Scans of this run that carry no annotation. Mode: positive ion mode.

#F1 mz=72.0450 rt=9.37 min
53.0393 60
55.0186 54
55.0550 999
56.0502 53
57.0580 304
69.6871 107
72.0450 384

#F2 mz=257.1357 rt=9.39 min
63.9908 30
67.0550 35
119.0853 26
139.0495 36
157.9200 29
183.1780 30
191.9257 31
226.1875 29
257.1356 999

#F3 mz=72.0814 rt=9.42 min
53.0393 17
54.0345 15
55.0186 23
55.0550 370
56.0502 18
57.0580 112
72.0813 999

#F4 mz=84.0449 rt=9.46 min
56.0502 544
57.0535 999
67.0297 25
84.0448 682

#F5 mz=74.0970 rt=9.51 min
56.0502 199
57.0341 13
57.0706 21
58.0658 10
59.0736 8
74.0970 999

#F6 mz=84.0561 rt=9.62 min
56.0502 536
57.0535 999
67.0297 23
84.0562 515

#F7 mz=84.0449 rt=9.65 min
56.0502 516
57.0535 999
67.0295 25
67.0548 21
84.0449 604

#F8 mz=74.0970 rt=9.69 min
56.0502 327
57.0342 25
57.0705 21
58.0659 9
74.0969 999

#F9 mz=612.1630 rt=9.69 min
73.0473 211
91.0577 473
114.0734 158
167.0558 51
223.0633 337
225.0425 999
227.0220 164
266.9992 148
268.9773 106
281.0503 119
283.0299 239
285.0082 284
297.0818 207
299.0608 964
322.0755 52
355.0692 497
355.1107 29
371.0994 101

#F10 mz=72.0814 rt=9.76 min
53.0393 11
54.0345 13
55.0185 18
55.0549 309
56.0502 19
57.0580 96
70.0657 8
72.0813 999

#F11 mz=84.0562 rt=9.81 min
56.0502 557
57.0535 999
67.0296 27
67.0547 30
84.0562 519

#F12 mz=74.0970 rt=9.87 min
56.0502 545
57.0342 37
57.0705 27
74.0969 999

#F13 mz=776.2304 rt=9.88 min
73.0473 537
75.0263 25
79.0402 21
91.0577 999
114.0733 375
149.0444 93
167.0552 321
223.0636 177
225.0427 520
227.0225 112
266.9980 176
268.9778 261
281.0503 117
283.0304 132
285.0085 475
297.0813 91
299.0613 689
299.0946 26
303.0192 33
313.6680 23
324.9863 37
342.9947 31
355.0692 661
359.0270 285
366.2183 22
371.1003 348
373.0808 27
415.0358 31
429.0891 254
445.1197 49

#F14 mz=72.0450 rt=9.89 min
53.0393 46
54.0345 35
55.0186 84
55.0549 999
56.0502 68
57.0580 350
70.0657 29
72.0449 398

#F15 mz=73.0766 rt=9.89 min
56.0502 577
56.0583 103
58.0612 15
73.0765 999

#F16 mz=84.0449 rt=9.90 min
56.0502 582
57.0535 999
67.0297 37
67.0548 28
84.0449 689

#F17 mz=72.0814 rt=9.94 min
53.0393 14
54.0346 13
55.0186 28
55.0549 279
56.0501 24
57.0580 101
70.0656 11
72.0813 999

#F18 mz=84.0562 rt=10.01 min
56.0502 563
57.0535 999
67.0296 29
67.0548 35
84.0562 627

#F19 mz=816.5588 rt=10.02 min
78.8965 48
107.0503 52
150.9360 61
151.0733 54
165.9146 52
242.1541 69
265.1064 211
270.1482 243
283.1176 287
288.1591 211
293.1721 430
298.1448 65
316.1541 210
320.1479 223
342.3763 59
344.1826 56
351.6758 53
362.1598 90
366.2014 61
391.2814 83
415.9915 68
448.1579 58
457.4867 53
532.2863 203
644.4108 203
785.3659 64
816.5555 999

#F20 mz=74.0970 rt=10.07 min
56.0502 615
57.0341 41
57.0706 25
58.0658 20
59.0736 13
74.0969 999

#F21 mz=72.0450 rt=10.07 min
53.0393 41
54.0346 37
55.0185 96
55.0549 999
56.0501 71
57.0580 382
70.0658 40
72.0449 404

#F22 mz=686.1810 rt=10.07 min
73.0473 281
75.0268 22
91.0577 608
114.0734 230
149.0443 27
167.0551 69
190.0700 20
223.0633 457
225.0425 999
227.0219 224
231.9180 21
266.9986 176
268.9775 190
281.0506 137
283.0303 273
285.0093 368
297.0813 201
299.0610 867
303.0193 28
322.0758 64
355.0691 870
359.0285 92
371.1004 299
373.0796 86
429.0891 188

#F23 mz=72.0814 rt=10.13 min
53.0393 12
54.0347 10
55.0185 31
55.0549 266
56.0502 22
57.0580 108
70.0657 12
72.0813 999

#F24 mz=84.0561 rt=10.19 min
56.0502 592
57.0535 999
67.0296 50
67.0548 42
69.0580 21
84.0562 730

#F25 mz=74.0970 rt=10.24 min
56.0502 707
57.0342 53
57.0704 24
74.0969 999

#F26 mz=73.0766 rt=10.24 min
56.0502 615
58.0612 18
73.0765 999

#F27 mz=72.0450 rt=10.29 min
53.0393 46
54.0346 35
55.0186 131
55.0550 999
56.0502 60
57.0580 390
70.0656 51
72.0450 382

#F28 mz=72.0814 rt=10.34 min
53.0393 13
54.0345 10
55.0186 30
55.0550 294
56.0502 21
57.0580 112
70.0657 12
72.0813 999

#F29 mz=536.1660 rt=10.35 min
73.0475 170
91.0578 393
114.0736 126
149.0446 175
167.0552 386
190.0709 50
225.0423 124
239.0947 74
266.9984 150
281.0498 110
283.0292 153
299.0612 999
299.0954 32
322.0767 29
344.9753 182
359.0270 71
415.0361 158
503.1057 102

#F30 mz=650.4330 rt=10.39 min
57.0706 508
90.1188 21
91.0544 36
147.1171 31
233.0364 43
251.0462 106
290.0485 23
306.1967 25
327.0771 999
359.7738 27
383.1400 599
439.2030 768
447.9460 24
463.7274 24
495.2651 616
551.3281 753
607.3910 650

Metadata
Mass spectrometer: Q Exactive Plus
Extract: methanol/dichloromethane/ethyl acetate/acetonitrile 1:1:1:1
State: OK
Setting: city: Binger
Method: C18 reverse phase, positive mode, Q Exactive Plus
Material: backyard soil
Dataset: Universtiy of Oklahoma USA soils 2019
Accession: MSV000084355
